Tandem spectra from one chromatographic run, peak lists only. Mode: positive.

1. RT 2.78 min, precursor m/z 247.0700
| m/z | rel. int. |
|---|---|
| 83.049 | 326 |
| 95.012 | 35 |
| 109.028 | 23 |
| 126.994 | 20 |
| 129.010 | 56 |
| 145.005 | 26 |
| 147.080 | 24 |
| 155.034 | 23 |
| 172.999 | 89 |
| 191.010 | 999 |
| 229.062 | 267 |
| 247.072 | 527 |

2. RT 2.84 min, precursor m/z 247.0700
| m/z | rel. int. |
|---|---|
| 83.049 | 323 |
| 95.012 | 31 |
| 109.028 | 26 |
| 129.010 | 45 |
| 147.080 | 21 |
| 172.999 | 111 |
| 191.010 | 999 |
| 229.062 | 302 |
| 247.072 | 495 |

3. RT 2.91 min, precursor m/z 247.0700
| m/z | rel. int. |
|---|---|
| 83.049 | 290 |
| 95.013 | 28 |
| 109.028 | 20 |
| 129.010 | 44 |
| 147.080 | 25 |
| 155.033 | 24 |
| 173.000 | 84 |
| 191.010 | 999 |
| 229.062 | 296 |
| 247.072 | 517 |

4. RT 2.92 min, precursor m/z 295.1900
| m/z | rel. int. |
|---|---|
| 231.053 | 13 |
| 277.142 | 6 |
| 295.187 | 999 |

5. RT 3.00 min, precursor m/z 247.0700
| m/z | rel. int. |
|---|---|
| 83.049 | 296 |
| 95.013 | 29 |
| 109.028 | 24 |
| 126.994 | 22 |
| 129.010 | 42 |
| 145.005 | 20 |
| 147.080 | 26 |
| 155.033 | 27 |
| 173.000 | 80 |
| 191.010 | 999 |
| 229.062 | 297 |
| 247.073 | 525 |

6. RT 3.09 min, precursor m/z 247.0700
| m/z | rel. int. |
|---|---|
| 81.034 | 21 |
| 83.049 | 308 |
| 95.013 | 24 |
| 109.028 | 21 |
| 129.010 | 33 |
| 147.080 | 28 |
| 155.034 | 21 |
| 173.000 | 86 |
| 191.010 | 999 |
| 229.062 | 257 |
| 229.121 | 21 |
| 247.073 | 448 |

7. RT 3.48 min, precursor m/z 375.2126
| m/z | rel. int. |
|---|---|
| 72.081 | 42 |
| 84.081 | 282 |
| 87.044 | 21 |
| 216.123 | 704 |
| 230.138 | 19 |
| 243.171 | 44 |
| 311.206 | 17 |
| 343.175 | 16 |
| 357.173 | 17 |
| 357.209 | 73 |
| 375.216 | 999 |

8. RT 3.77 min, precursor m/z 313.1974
| m/z | rel. int. |
|---|---|
| 175.075 | 28 |
| 193.085 | 11 |
| 295.152 | 11 |
| 295.186 | 80 |
| 313.195 | 999 |

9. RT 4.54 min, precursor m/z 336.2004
| m/z | rel. int. |
|---|---|
| 91.892 | 97 |
| 159.963 | 103 |
| 233.160 | 138 |
| 290.124 | 143 |
| 295.082 | 999 |
| 295.116 | 151 |
| 295.187 | 174 |
| 300.203 | 231 |
| 318.213 | 447 |

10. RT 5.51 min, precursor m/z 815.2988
| m/z | rel. int. |
|---|---|
| 160.975 | 266 |
| 178.986 | 290 |
| 241.111 | 333 |
| 251.131 | 233 |
| 269.142 | 966 |
| 277.146 | 298 |
| 293.142 | 207 |
| 295.122 | 223 |
| 295.158 | 459 |
| 309.136 | 262 |
| 313.131 | 599 |
| 321.136 | 337 |
| 327.146 | 193 |
| 331.141 | 195 |
| 337.131 | 561 |
| 339.147 | 574 |
| 355.142 | 999 |
| 357.158 | 168 |
| 383.136 | 179 |
| 399.131 | 287 |
| 445.137 | 199 |
| 815.299 | 215 |

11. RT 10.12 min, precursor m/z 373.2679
| m/z | rel. int. |
|---|---|
| 50.023 | 12 |
| 181.108 | 14 |
| 209.139 | 13 |
| 284.266 | 121 |
| 311.756 | 14 |
| 327.221 | 15 |
| 349.029 | 15 |
| 373.270 | 999 |

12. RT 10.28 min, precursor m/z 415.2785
| m/z | rel. int. |
|---|---|
| 64.978 | 458 |
| 87.079 | 69 |
| 87.085 | 47 |
| 90.977 | 61 |
| 105.146 | 47 |
| 119.086 | 75 |
| 160.076 | 305 |
| 177.102 | 66 |
| 278.894 | 92 |
| 300.079 | 60 |
| 415.278 | 999 |

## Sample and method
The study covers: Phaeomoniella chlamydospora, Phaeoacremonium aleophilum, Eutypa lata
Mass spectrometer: Q Exactive
Sample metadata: material: fungal culture extract
Project: Fungal Siderophores
